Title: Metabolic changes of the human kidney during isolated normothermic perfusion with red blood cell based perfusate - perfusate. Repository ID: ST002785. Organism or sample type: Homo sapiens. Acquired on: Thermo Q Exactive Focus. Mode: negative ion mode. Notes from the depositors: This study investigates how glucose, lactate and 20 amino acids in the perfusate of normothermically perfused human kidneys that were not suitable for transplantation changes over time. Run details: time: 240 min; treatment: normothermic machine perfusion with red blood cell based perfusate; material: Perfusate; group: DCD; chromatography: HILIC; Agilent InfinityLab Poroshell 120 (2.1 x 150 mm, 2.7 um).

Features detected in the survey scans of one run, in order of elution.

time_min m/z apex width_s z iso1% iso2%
1.49 270.088 5.2e4 26 - - -
1.49 397.332 4.9e4 5 - - -
1.49 179.071 4.4e4 5 - - -
1.49 507.121 4.0e4 6 - - -
1.49 282.994 4.0e4 5 - - -
1.49 141.056 3.8e4 7 - - -
1.49 301.006 2.5e5 3 - - -
1.49 508.743 2.4e5 2 - - -
1.49 226.007 1.9e5 3 - - -
1.49 420.419 1.9e5 2 - - -
1.49 241.144 1.7e5 4 - - -
1.49 349.352 1.5e5 2 - - -
1.49 144.045 1.4e5 10 - - -
1.49 137.024 1.1e5 3 - - -
1.49 242.038 1.1e5 5 - - -
1.49 299.370 1.1e5 2 - - -
1.49 494.437 1.1e5 1 - - -
1.49 335.367 9.9e4 2 - - -
1.49 312.379 9.1e4 2 - - -
1.49 541.457 8.5e4 1 - - -
1.49 250.343 8.5e4 2 - - -
1.49 333.207 7.5e4 2 - - -
1.49 131.061 6.9e4 73 - - -
1.49 197.154 6.9e4 3 - - -
1.49 150.009 6.7e4 9 - - -
1.49 285.028 6.5e4 6 - - -
1.49 421.070 5.7e4 1 - - -
1.49 215.165 5.4e4 2 - - -
1.49 302.005 5.0e4 2 - - -
1.50 313.181 2.4e5 2 - - -
1.50 448.089 2.3e5 2 - - -
1.50 271.228 2.3e5 2 - - -
1.50 539.432 2.2e5 2 1 31 -
1.50 248.080 2.0e5 2 - - -
1.50 145.051 2.0e5 2 - - -
1.50 447.348 1.9e5 2 - - -
1.50 445.332 1.9e5 2 1 40 -
1.50 315.196 1.8e5 2 - - -
1.50 183.139 1.6e5 2 - - -
1.50 309.172 1.6e5 5 - - -
